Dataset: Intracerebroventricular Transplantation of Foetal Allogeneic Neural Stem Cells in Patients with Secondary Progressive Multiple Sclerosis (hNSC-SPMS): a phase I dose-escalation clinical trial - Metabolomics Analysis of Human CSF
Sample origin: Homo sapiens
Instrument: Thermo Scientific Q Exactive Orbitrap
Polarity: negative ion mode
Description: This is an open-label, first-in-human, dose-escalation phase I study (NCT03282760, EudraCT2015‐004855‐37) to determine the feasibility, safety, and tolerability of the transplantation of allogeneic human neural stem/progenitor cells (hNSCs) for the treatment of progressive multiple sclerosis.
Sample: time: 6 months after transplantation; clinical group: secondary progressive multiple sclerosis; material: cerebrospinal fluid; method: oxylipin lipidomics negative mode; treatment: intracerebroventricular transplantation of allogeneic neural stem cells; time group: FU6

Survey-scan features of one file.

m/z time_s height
391.0193 319 3.1e5
553.1096 319 2.3e5
433.0665 319 1.1e5
575.0703 319 9.8e4
282.9946 319 8.0e4
171.0266 319 7.7e4
123.0551 319 7.1e4
655.1596 319 1.4e5
150.0663 319 8.5e4
567.0889 320 3.1e5
377.0035 320 9.9e4
323.2208 320 5.0e4
313.6563 320 1.8e5
593.1228 320 7.3e4
640.1825 320 6.0e4
381.0536 320 6.0e4
241.4471 320 5.9e4
239.6700 320 5.5e4
651.0865 320 5.1e4
437.0793 320 4.9e4
379.2686 320 4.6e4
240.6647 320 4.3e4
149.1982 320 3.5e4
433.0114 320 1.6e5
595.1014 320 1.4e5
451.0226 320 1.3e5
649.0891 320 9.6e4
607.4698 320 8.8e4
171.1018 320 7.8e4
597.1009 320 4.3e4
425.0533 320 4.3e4
743.1404 320 3.7e4
159.8929 320 3.5e4
652.0861 320 3.5e4
131.0702 320 3.4e4
102.9554 320 3.2e4
144.0655 320 2.9e4
494.0704 320 2.7e4
154.0863 321 5.0e4
192.9280 321 4.3e4
218.9823 321 2.5e4
178.0978 321 3.4e4
215.0533 321 2.1e4
300.0254 321 3.2e5
301.0232 321 2.2e5
312.5061 321 4.3e4
168.1021 321 2.2e4
407.1873 321 2.0e4
557.0594 322 6.0e4
162.8925 322 4.6e4
107.0237 322 3.5e4
124.0504 322 2.0e4
120.0554 322 4.3e4
138.0549 322 2.5e4
601.1115 322 2.8e4
659.0821 322 2.2e4
568.3624 322 2.1e4
661.0262 323 3.9e4
169.0974 323 2.7e4
599.3213 323 2.3e4
242.9430 323 2.2e4
535.0984 323 6.2e4
616.1045 323 4.4e4
525.0792 323 3.5e4
153.1023 323 3.0e4
259.1188 323 2.5e4
304.9645 323 1.9e4
589.0868 323 2.3e5
391.0196 323 1.7e5
531.0466 323 1.4e5
553.1095 323 1.2e5
433.0665 323 7.6e4
437.0252 323 6.8e4
467.0521 323 6.0e4
643.1414 323 6.0e4
318.9800 323 4.6e4
361.0270 323 2.7e4
479.0721 323 2.1e4
667.0484 324 2.3e5
418.9583 324 1.2e5
713.0538 324 8.5e4
689.0928 324 8.2e4
759.0438 324 7.2e4
453.1626 324 4.2e4
735.0359 324 4.0e4
662.0560 324 3.8e4
527.0206 324 3.0e4
689.0304 324 2.9e4
683.0927 324 2.6e4
127.0865 324 2.0e4
576.9974 324 3.0e4
121.0395 324 3.1e4
499.0901 325 7.5e4
643.0855 325 2.2e4
204.9400 325 2.1e4
497.0931 325 1.4e5
439.2832 325 5.6e4
583.0295 325 2.2e4
150.0118 325 5.9e4
489.2779 325 4.6e4
